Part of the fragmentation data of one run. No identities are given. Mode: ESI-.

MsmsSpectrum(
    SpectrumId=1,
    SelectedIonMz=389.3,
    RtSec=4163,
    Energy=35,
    moz=[371.3, 343.3, 327.1, 372.5, 373.3, 261.3, 359.2, 339.2, 320.9, 233.2, 361.0, 284.9, 370.6, 346.3, 300.6, 355.4, 185.2, 199.3, 325.2, 258.3, 259.2, 247.1],
    height=[999, 421, 170, 131, 122, 113, 110, 106, 101, 97, 84, 79, 77, 68, 67, 67, 54, 52, 52, 52, 49, 48]
)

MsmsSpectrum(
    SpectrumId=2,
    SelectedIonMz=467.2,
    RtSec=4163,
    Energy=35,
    moz=[449.3, 421.3, 431.2, 420.5, 403.2, 422.8, 451.6, 407.3, 408.9, 322.1, 421.9, 413.9, 353.3, 450.3, 399.0, 229.3, 333.1, 370.2, 423.5, 380.8, 371.4, 341.8],
    height=[999, 641, 172, 172, 130, 118, 97, 94, 88, 86, 81, 80, 71, 69, 58, 53, 51, 38, 38, 37, 35, 32]
)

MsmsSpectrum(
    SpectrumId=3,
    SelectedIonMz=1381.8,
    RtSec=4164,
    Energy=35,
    moz=[1349.1],
    height=[999]
)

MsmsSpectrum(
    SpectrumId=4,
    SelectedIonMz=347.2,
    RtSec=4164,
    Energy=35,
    moz=[329.3, 311.3, 285.4, 269.3, 313.3, 312.0, 287.3, 301.3, 303.1, 279.0, 146.7, 293.2, 207.2, 302.1],
    height=[999, 182, 135, 88, 62, 50, 36, 32, 31, 25, 24, 23, 21, 21]
)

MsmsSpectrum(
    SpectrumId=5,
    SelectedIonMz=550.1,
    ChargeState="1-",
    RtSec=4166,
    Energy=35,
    moz=[455.3, 219.9, 454.0, 515.0, 202.0, 533.2, 489.7, 220.9, 505.5, 462.6, 465.7, 513.3],
    height=[999, 375, 176, 176, 140, 117, 90, 67, 65, 31, 24, 20]
)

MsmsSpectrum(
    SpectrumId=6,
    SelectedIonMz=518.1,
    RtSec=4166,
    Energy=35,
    moz=[482.3, 446.3, 480.3, 455.4, 500.3, 471.6, 512.3, 373.1, 472.2, 449.8, 244.8, 470.2, 432.9, 473.8, 456.5, 391.3, 437.7, 412.2, 501.0, 497.3],
    height=[999, 400, 115, 101, 82, 82, 60, 51, 45, 42, 42, 42, 35, 30, 30, 28, 26, 24, 21, 20]
)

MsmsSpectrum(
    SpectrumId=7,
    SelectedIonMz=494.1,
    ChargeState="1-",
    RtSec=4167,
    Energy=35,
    moz=[456.3, 458.3, 455.3, 457.4, 475.5, 476.3, 447.6, 448.3, 450.4, 398.3, 449.7, 479.2, 219.8, 421.1],
    height=[999, 713, 367, 349, 151, 69, 41, 39, 31, 27, 26, 26, 24, 24]
)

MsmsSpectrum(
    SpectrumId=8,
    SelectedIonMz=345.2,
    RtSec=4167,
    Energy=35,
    moz=[327.3, 281.0, 300.9, 299.1, 309.4, 221.8, 311.3, 317.5, 157.1, 329.5, 328.1, 283.2, 265.5, 214.1, 255.3, 324.9],
    height=[999, 970, 396, 192, 134, 108, 74, 65, 47, 43, 40, 34, 32, 28, 25, 23]
)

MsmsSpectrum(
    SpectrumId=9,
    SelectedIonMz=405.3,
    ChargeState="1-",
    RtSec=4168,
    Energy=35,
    moz=[389.4, 361.2, 311.1, 343.3, 292.8, 312.0, 329.0, 371.2, 323.0, 327.4, 329.7, 349.3],
    height=[999, 579, 544, 213, 63, 57, 54, 51, 25, 20, 20, 20]
)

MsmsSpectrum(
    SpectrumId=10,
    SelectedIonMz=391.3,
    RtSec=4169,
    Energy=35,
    moz=[345.2, 373.2, 327.4, 337.2, 309.4, 355.7, 199.2, 299.5, 346.3, 347.0, 384.6, 305.5, 137.3, 349.3, 322.6, 301.4, 374.2],
    height=[999, 267, 203, 131, 122, 109, 46, 43, 35, 35, 30, 30, 25, 23, 22, 21, 21]
)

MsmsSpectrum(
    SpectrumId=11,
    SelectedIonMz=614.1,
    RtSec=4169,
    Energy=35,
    moz=[576.2, 568.3, 599.3, 410.3, 550.3, 528.9, 552.2, 297.3, 582.3, 509.6, 578.9, 596.7, 614.1, 594.5, 349.0, 571.2, 426.5, 595.1, 369.5, 551.2, 592.4, 590.7],
    height=[999, 946, 512, 360, 351, 327, 320, 302, 295, 275, 254, 186, 173, 161, 131, 115, 102, 101, 97, 95, 88, 82]
)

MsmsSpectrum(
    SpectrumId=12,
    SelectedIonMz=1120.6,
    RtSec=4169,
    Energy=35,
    moz=[1094.1, 1044.0, 1102.0, 1103.4, 1120.7, 1054.2, 1089.0],
    height=[999, 861, 830, 567, 410, 295, 218]
)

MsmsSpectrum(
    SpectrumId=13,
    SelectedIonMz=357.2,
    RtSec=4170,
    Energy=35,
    moz=[339.4, 323.4, 341.2, 285.1, 311.3, 257.4, 229.2, 313.1, 297.3, 347.8, 299.4, 287.4, 315.3],
    height=[999, 109, 102, 99, 78, 54, 51, 42, 41, 40, 30, 23, 22]
)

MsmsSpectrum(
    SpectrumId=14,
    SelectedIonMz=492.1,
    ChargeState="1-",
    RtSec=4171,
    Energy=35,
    moz=[456.3, 454.3, 455.2, 445.5, 446.5, 453.7, 473.8, 482.7, 407.1, 447.6],
    height=[999, 484, 263, 191, 109, 67, 43, 30, 28, 23]
)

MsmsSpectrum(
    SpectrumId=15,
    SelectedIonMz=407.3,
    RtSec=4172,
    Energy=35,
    moz=[389.3, 311.0, 361.2, 343.3, 293.1, 329.1, 390.3, 372.2, 312.1, 379.5, 362.9, 364.0, 327.6, 338.9, 359.2, 325.3],
    height=[999, 550, 511, 350, 100, 75, 55, 45, 39, 35, 31, 29, 28, 27, 24, 23]
)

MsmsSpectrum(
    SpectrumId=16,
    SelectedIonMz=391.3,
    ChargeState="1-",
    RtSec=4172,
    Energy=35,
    moz=[345.2, 373.2, 337.4, 327.5, 347.3, 245.2, 227.1, 372.3, 288.9, 333.1, 323.3, 259.1, 312.2, 262.4, 264.8],
    height=[999, 197, 121, 76, 57, 50, 41, 40, 35, 35, 28, 25, 24, 23, 22]
)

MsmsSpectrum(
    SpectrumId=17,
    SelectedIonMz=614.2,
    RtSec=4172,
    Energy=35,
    moz=[586.4, 596.0, 356.3, 569.5, 343.3, 389.0, 595.0, 283.5, 518.1, 568.5, 600.0, 571.2, 597.4, 312.4, 605.2, 607.6, 454.4, 552.0, 577.6],
    height=[999, 586, 442, 380, 251, 201, 200, 191, 191, 187, 169, 168, 158, 132, 107, 98, 94, 48, 37]
)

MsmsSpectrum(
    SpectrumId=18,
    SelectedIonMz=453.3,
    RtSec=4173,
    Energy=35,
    moz=[407.3, 435.1, 200.9, 409.5],
    height=[999, 54, 40, 30]
)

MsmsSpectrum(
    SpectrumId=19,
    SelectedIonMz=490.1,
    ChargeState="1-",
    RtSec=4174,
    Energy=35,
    moz=[454.2, 444.2, 443.4, 472.1],
    height=[999, 31, 31, 21]
)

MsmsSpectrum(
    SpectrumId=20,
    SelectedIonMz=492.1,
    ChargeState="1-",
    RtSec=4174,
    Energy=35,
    moz=[456.3, 454.2, 455.3, 445.5, 446.5, 473.3],
    height=[999, 556, 308, 125, 71, 22]
)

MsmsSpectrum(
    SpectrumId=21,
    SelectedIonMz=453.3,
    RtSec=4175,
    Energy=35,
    moz=[407.4, 435.3, 409.1, 200.8, 429.9, 193.1, 434.6, 310.7],
    height=[999, 87, 34, 28, 27, 25, 25, 24]
)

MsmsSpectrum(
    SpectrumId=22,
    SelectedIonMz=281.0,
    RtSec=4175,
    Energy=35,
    moz=[263.1, 265.0, 236.9, 234.9, 209.3, 166.9, 208.6, 137.3, 131.1, 236.1, 213.3, 245.0, 219.3, 224.4, 253.1, 223.2, 201.2, 225.1, 252.0],
    height=[999, 787, 426, 190, 117, 90, 76, 59, 57, 51, 48, 48, 45, 43, 35, 30, 24, 22, 21]
)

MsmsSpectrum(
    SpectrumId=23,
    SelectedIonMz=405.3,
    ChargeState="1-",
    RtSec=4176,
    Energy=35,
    moz=[360.3, 311.0, 342.3, 389.0, 292.9, 370.2, 370.9, 344.3, 387.0, 388.0, 359.5, 294.3],
    height=[999, 443, 149, 107, 88, 82, 48, 40, 33, 30, 27, 21]
)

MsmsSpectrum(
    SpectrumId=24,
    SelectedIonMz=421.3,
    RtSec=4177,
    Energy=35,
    moz=[357.4, 374.9, 325.2, 339.3, 403.3, 359.6, 327.4, 377.3, 386.4, 385.7, 402.0, 285.1, 375.6, 283.6, 353.1, 343.4, 418.7, 415.4, 358.2, 263.1, 205.2, 145.0],
    height=[999, 417, 397, 300, 215, 157, 128, 124, 96, 79, 60, 54, 41, 33, 31, 29, 28, 27, 25, 23, 23, 22]
)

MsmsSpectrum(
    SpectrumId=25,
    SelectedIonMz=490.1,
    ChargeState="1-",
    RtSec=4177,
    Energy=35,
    moz=[454.3, 443.1, 444.3],
    height=[999, 50, 25]
)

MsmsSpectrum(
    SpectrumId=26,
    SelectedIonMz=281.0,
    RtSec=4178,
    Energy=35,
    moz=[263.1, 237.1, 265.1, 281.4, 260.9, 97.0, 251.3, 223.3, 124.0, 145.0, 235.1, 175.0, 146.9, 253.3, 213.0, 183.8, 168.3, 210.3, 151.1, 245.2, 167.2, 177.2],
    height=[999, 776, 749, 153, 127, 107, 105, 103, 101, 88, 73, 62, 57, 55, 55, 42, 40, 37, 36, 35, 31, 28]
)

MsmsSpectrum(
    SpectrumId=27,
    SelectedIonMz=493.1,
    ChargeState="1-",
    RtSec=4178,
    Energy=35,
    moz=[456.3, 454.2, 457.3, 455.4, 446.4, 475.2, 447.3],
    height=[999, 515, 341, 136, 42, 40, 34]
)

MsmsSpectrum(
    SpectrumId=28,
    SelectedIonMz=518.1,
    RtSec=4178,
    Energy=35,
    moz=[482.3, 455.3, 499.6, 446.2, 454.1, 510.0, 480.4, 472.1, 310.3, 430.2, 471.0, 493.6, 285.2, 488.9, 502.5, 286.3],
    height=[999, 349, 165, 155, 130, 120, 101, 56, 42, 39, 33, 27, 25, 23, 22, 20]
)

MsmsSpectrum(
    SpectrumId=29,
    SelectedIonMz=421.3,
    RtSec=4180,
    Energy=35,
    moz=[357.2, 375.0, 339.3, 403.4, 325.4, 341.3, 377.8, 376.7, 385.2, 359.9, 271.4, 326.2, 349.3, 155.2, 323.1, 321.0, 283.3, 241.2, 329.3, 343.3],
    height=[999, 410, 300, 229, 216, 208, 108, 56, 53, 51, 39, 39, 31, 30, 29, 28, 28, 24, 22, 21]
)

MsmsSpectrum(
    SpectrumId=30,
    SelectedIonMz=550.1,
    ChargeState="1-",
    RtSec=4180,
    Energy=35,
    moz=[454.2, 219.9, 514.3, 201.7, 506.0, 532.9, 504.0, 512.1, 528.9, 532.2],
    height=[999, 706, 350, 97, 79, 56, 50, 49, 41, 26]
)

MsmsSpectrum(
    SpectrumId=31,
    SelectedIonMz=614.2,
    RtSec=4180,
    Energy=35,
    moz=[567.5, 596.6, 546.1, 595.7, 598.8, 577.5, 500.7, 611.8, 525.7, 205.9, 527.9, 585.8, 604.9, 540.9, 581.7, 556.5, 551.1, 605.8, 368.3, 499.4, 373.0, 592.3],
    height=[999, 827, 658, 464, 361, 287, 276, 194, 190, 187, 186, 176, 166, 128, 116, 108, 105, 100, 99, 96, 91, 83]
)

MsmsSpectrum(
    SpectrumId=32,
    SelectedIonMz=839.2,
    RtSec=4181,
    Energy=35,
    moz=[750.1, 715.0, 821.1, 822.4, 792.7, 819.1, 693.6, 731.0, 754.4, 829.9, 777.8, 803.5, 553.4, 762.1, 742.5],
    height=[999, 903, 902, 888, 865, 733, 716, 598, 582, 468, 335, 206, 203, 191, 107]
)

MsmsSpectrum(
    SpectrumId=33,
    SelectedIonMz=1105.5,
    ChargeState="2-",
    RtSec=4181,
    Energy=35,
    moz=[1124.4, 1085.9, 1086.7, 1107.7, 1077.0, 1021.6, 844.3, 1088.1, 1015.9],
    height=[999, 539, 424, 361, 267, 211, 151, 134, 118]
)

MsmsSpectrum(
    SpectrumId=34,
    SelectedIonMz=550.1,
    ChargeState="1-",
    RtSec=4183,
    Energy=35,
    moz=[454.3, 219.9, 514.4, 201.8, 512.0, 280.2, 505.0, 463.1],
    height=[999, 566, 371, 124, 34, 34, 24, 22]
)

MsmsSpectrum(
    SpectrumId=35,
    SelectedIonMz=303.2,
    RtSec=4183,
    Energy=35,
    moz=[285.3, 287.3],
    height=[999, 34]
)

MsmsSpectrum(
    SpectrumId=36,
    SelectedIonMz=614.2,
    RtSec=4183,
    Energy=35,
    moz=[570.9, 577.9, 479.3, 568.1, 546.3, 593.7, 541.5, 465.7, 513.7, 521.6, 286.1, 533.4, 560.2, 596.8, 569.1, 594.3, 515.2, 544.1, 431.9, 549.6, 529.5, 470.3],
    height=[999, 957, 859, 741, 504, 499, 390, 384, 373, 366, 341, 332, 257, 257, 250, 241, 205, 190, 180, 141, 134, 128]
)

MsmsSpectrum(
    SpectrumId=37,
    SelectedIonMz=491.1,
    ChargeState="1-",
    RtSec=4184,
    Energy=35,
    moz=[454.3, 455.2, 445.3, 456.1, 452.3],
    height=[999, 344, 93, 29, 24]
)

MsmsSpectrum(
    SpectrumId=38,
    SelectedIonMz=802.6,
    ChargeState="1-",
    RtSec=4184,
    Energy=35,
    moz=[742.5, 758.3, 802.9, 755.9, 472.2, 756.7, 764.1, 745.0, 784.6, 730.2, 781.9, 555.0, 626.6, 443.8, 709.8, 783.2],
    height=[999, 157, 127, 119, 111, 105, 101, 67, 64, 54, 39, 33, 28, 24, 24, 21]
)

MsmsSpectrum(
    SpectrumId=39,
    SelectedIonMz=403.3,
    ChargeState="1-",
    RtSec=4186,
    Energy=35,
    moz=[357.2, 339.3, 385.1, 397.3, 385.8, 359.0, 367.4, 233.0, 292.9, 172.0, 387.9, 288.9, 343.2, 257.1, 325.3, 393.7, 358.0, 306.8, 376.7, 164.9, 323.6, 321.3],
    height=[999, 749, 285, 89, 70, 56, 55, 49, 42, 32, 31, 30, 30, 29, 28, 27, 24, 24, 23, 23, 21, 21]
)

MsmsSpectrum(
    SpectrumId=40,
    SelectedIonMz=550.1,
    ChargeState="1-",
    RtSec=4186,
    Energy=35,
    moz=[456.3, 221.9, 543.4, 516.2, 514.3, 203.9, 219.8, 533.8, 372.3, 478.0, 460.4, 531.0, 506.2, 495.9, 167.0, 462.4],
    height=[999, 729, 221, 196, 98, 66, 59, 58, 51, 45, 39, 33, 28, 25, 24, 20]
)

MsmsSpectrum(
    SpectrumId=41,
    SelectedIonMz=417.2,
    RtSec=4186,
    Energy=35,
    moz=[371.1, 353.4, 399.0, 399.7, 381.0, 335.1, 409.1, 227.8, 211.2, 355.6, 372.9, 229.4, 377.3, 333.0, 328.9, 327.2, 359.4, 379.5, 257.2, 390.4, 131.0],
    height=[999, 741, 353, 164, 109, 95, 75, 70, 61, 50, 50, 49, 44, 39, 33, 31, 30, 26, 22, 22, 21]
)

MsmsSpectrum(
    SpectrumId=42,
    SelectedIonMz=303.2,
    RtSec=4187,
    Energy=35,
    moz=[285.2, 287.3],
    height=[999, 42]
)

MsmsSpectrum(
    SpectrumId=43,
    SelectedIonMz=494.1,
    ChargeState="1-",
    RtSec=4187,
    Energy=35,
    moz=[456.2, 458.3, 457.2, 455.3, 471.9, 475.5, 447.4, 449.1, 220.0, 450.3, 474.5, 452.8, 448.3, 467.6, 477.2, 429.4, 419.4],
    height=[999, 606, 394, 245, 129, 114, 70, 40, 37, 37, 35, 31, 30, 29, 24, 24, 22]
)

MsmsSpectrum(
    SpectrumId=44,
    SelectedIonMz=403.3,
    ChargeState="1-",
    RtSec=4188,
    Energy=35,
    moz=[357.3, 339.4, 385.1, 356.7, 310.8, 367.5, 397.3, 289.2, 335.1, 360.7, 307.1, 301.5, 180.8, 325.3, 287.4, 154.9, 309.0, 201.2],
    height=[999, 693, 275, 137, 92, 56, 37, 36, 35, 30, 26, 25, 24, 24, 23, 21, 21, 20]
)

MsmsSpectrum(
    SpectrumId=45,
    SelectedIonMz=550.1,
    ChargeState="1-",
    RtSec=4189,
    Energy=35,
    moz=[456.3, 221.8, 516.3, 219.9, 514.2, 505.6, 454.4, 506.3, 316.2, 203.9, 508.4, 492.6, 478.6, 536.7, 472.0, 246.2, 533.4, 415.4, 281.9, 220.7, 202.0, 475.1],
    height=[999, 678, 219, 163, 129, 94, 79, 62, 53, 49, 44, 39, 38, 38, 38, 36, 32, 31, 30, 27, 27, 27]
)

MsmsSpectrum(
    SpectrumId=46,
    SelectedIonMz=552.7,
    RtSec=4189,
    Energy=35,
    moz=[456.4, 221.9, 514.3, 457.3, 516.2, 203.9, 219.8, 534.3, 221.1, 509.0, 507.5, 223.0, 515.4, 506.2, 455.7, 517.5, 454.3, 238.0, 534.9, 503.0, 380.1, 202.0],
    height=[999, 614, 304, 195, 190, 178, 163, 144, 85, 82, 53, 49, 46, 45, 45, 43, 42, 32, 31, 25, 23, 22]
)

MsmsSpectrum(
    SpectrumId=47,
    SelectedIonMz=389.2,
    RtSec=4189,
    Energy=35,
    moz=[371.3, 343.3, 372.2, 353.4, 327.3, 284.9, 227.2, 275.3, 373.4, 289.1, 315.3, 177.2, 204.9, 295.4, 303.2, 261.4, 323.6, 288.5, 156.9, 301.1, 335.4, 320.9],
    height=[999, 381, 258, 157, 76, 68, 64, 63, 57, 55, 54, 41, 40, 34, 34, 34, 29, 29, 26, 26, 26, 26]
)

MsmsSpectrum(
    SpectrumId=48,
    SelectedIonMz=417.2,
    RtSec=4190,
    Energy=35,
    moz=[353.4, 371.2, 399.3, 398.7, 345.3, 335.3, 386.1, 332.8, 400.1, 382.2, 339.3, 255.3, 331.1, 373.0, 288.9, 323.5, 375.5, 365.7, 412.6, 397.3, 347.1, 321.0],
    height=[999, 971, 591, 291, 238, 234, 187, 164, 103, 102, 98, 95, 80, 80, 70, 69, 67, 62, 59, 59, 54, 51]
)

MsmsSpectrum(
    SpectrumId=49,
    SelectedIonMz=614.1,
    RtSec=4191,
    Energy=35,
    moz=[596.0, 596.9, 581.4, 554.4, 533.0, 456.2, 429.9, 549.9, 245.8, 546.0, 555.3, 310.3, 529.4, 593.6, 569.2, 591.7, 567.2, 522.4, 532.2],
    height=[999, 938, 742, 622, 454, 425, 258, 257, 243, 229, 194, 185, 170, 170, 151, 146, 142, 120, 112]
)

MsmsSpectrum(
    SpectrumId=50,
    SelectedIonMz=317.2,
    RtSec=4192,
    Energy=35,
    moz=[299.3, 273.2, 301.1],
    height=[999, 30, 29]
)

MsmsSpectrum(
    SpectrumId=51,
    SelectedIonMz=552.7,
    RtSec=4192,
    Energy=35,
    moz=[456.2, 221.9, 457.2, 516.0, 514.3, 203.8, 534.4, 508.7, 454.4, 204.8, 484.2, 219.8, 485.0, 523.9, 509.4, 505.6, 222.9, 517.6, 407.9, 506.6, 169.0],
    height=[999, 531, 179, 157, 129, 105, 88, 80, 51, 50, 49, 49, 33, 33, 30, 30, 29, 28, 27, 24, 22]
)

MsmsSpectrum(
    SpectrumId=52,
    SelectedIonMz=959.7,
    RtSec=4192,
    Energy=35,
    moz=[914.1, 941.7, 912.4, 812.3, 913.1, 892.5, 874.0, 859.0, 671.3, 458.9, 830.6, 895.0, 894.1],
    height=[999, 625, 558, 480, 465, 425, 391, 262, 237, 235, 209, 190, 117]
)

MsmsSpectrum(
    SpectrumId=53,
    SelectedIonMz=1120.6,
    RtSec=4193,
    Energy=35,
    moz=[1093.0, 1028.0, 762.2],
    height=[999, 824, 674]
)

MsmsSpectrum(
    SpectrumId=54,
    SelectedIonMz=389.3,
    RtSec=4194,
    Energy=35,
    moz=[371.2, 343.1, 372.2, 373.2, 293.0, 275.0, 289.2, 237.1, 345.2, 284.6, 299.2, 331.4, 191.0, 355.4, 325.3, 261.3, 321.2, 303.3, 315.1, 143.1, 247.3, 295.3],
    height=[999, 571, 421, 199, 143, 129, 103, 69, 67, 63, 57, 57, 53, 52, 51, 50, 49, 49, 49, 45, 44, 44]
)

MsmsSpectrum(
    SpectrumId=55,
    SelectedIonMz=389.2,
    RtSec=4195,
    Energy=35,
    moz=[371.2, 343.2, 372.3, 275.1, 261.3, 373.5, 227.3, 389.2, 229.3, 185.1, 315.2, 305.0, 171.2, 218.9, 301.2, 205.1, 143.1, 247.3, 345.2, 374.3, 346.1, 353.4],
    height=[999, 427, 132, 60, 59, 51, 51, 50, 48, 44, 42, 41, 40, 39, 39, 37, 35, 34, 33, 30, 28, 26]
)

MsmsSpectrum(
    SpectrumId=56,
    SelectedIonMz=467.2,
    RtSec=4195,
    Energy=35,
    moz=[449.2, 421.3, 450.2, 420.7, 403.5, 289.2, 423.4, 405.6, 409.2, 451.0, 404.3, 407.1, 377.7, 395.2, 381.6, 200.7, 382.8, 452.5, 372.3, 205.9, 268.9, 396.1],
    height=[999, 400, 390, 345, 278, 178, 145, 95, 94, 80, 65, 62, 53, 53, 51, 50, 47, 41, 35, 33, 32, 30]
)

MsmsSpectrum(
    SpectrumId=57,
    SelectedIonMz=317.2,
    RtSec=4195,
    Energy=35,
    moz=[299.3, 281.2, 271.1],
    height=[999, 22, 21]
)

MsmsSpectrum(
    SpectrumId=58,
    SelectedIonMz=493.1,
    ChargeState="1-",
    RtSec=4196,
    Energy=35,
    moz=[456.3, 457.3, 454.3, 455.3, 446.6, 447.4, 474.5, 475.8],
    height=[999, 590, 472, 375, 118, 44, 40, 30]
)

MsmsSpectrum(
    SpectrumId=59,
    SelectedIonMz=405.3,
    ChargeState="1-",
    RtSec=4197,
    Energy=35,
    moz=[359.2, 341.4, 387.4],
    height=[999, 175, 64]
)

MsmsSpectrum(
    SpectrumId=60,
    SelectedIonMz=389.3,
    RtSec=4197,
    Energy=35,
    moz=[371.4, 343.2, 275.2, 372.4, 320.9, 373.4, 301.3, 205.0, 261.3, 237.0, 289.2, 293.1, 355.1, 345.5, 331.0, 311.4, 257.1, 232.9, 231.5, 327.5, 303.4, 157.0],
    height=[999, 276, 124, 76, 54, 51, 47, 45, 45, 43, 38, 35, 32, 29, 29, 27, 27, 24, 23, 23, 22, 22]
)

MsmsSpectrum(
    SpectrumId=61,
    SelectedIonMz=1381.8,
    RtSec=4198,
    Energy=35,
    moz=[1322.8, 483.1],
    height=[999, 714]
)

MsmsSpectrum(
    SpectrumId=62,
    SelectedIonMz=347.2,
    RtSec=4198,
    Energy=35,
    moz=[329.3, 311.4, 269.2, 285.3, 313.3, 302.8, 271.2],
    height=[999, 133, 111, 100, 50, 41, 24]
)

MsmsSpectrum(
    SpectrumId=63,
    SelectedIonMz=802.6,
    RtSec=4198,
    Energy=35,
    moz=[742.6, 716.9, 796.9, 773.9, 756.3, 579.7, 793.0, 680.2, 472.5, 758.0, 740.8, 766.7, 518.1, 473.6, 777.1, 458.3, 279.3, 787.9],
    height=[999, 235, 130, 105, 91, 72, 68, 66, 64, 61, 60, 47, 46, 43, 43, 27, 27, 21]
)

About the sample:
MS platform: LTQ-FT (Thermo Fisher Scientific)
Run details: blank injection
Study: LC-MS analysis of parsley
